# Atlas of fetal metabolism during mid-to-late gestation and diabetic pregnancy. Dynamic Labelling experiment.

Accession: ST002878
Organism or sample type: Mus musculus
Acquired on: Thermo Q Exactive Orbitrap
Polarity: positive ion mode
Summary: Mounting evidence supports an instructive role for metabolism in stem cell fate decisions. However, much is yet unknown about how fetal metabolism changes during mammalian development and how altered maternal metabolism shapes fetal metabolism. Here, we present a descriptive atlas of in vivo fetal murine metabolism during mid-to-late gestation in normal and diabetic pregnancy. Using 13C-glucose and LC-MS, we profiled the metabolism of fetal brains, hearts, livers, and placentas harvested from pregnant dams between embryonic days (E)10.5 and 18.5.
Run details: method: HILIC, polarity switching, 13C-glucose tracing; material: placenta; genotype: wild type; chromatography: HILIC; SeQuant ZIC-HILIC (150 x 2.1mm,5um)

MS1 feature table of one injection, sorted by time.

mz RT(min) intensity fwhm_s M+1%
168.9892 10.12 1.1e4 17 -
124.9373 10.12 9.6e3 27 -
207.9715 10.12 9.5e3 31 -
212.9528 10.12 9.4e3 17 -
340.8808 10.12 8.4e3 21 -
354.0343 10.12 6.2e3 38 -
332.8673 10.12 4.3e3 24 -
344.8904 10.12 3.6e3 27 -
172.1691 10.12 3.0e3 17 -
245.1487 10.12 2.9e3 24 -
338.0290 10.18 1.9e4 17 -
465.9796 10.18 1.1e4 17 -
150.9787 10.18 6.9e3 14 -
250.8910 10.18 5.1e3 31 -
190.9709 10.18 5.0e3 14 -
246.9209 10.18 4.6e3 163 -
446.1664 10.18 4.4e3 24 -
264.8882 10.18 4.0e3 17 -
290.8830 10.18 3.7e3 24 -
147.1124 10.24 1.2e4 41 -
259.0203 10.24 8.5e3 17 -
406.2010 10.24 5.1e3 167 -
628.0640 10.30 6.3e4 17 20
650.0458 10.30 3.8e4 17 21
672.0275 10.30 1.9e4 17 -
627.1986 10.30 1.1e4 14 -
694.0093 10.30 8.0e3 17 -
234.0881 10.30 6.7e3 44 -
87.0443 10.30 3.7e3 64 -
160.9665 10.30 3.7e3 61 -
292.8751 10.30 3.6e3 21 -
156.0417 10.30 3.3e3 24 -
299.2569 10.30 3.0e3 88 -
124.0585 10.30 2.4e3 24 -
188.1151 10.35 5.0e4 17 -
466.0118 10.35 3.9e4 21 12
375.2222 10.35 3.9e4 17 -
152.0561 10.35 2.1e4 21 -
309.1642 10.35 1.5e4 44 -
487.9937 10.35 1.5e4 17 -
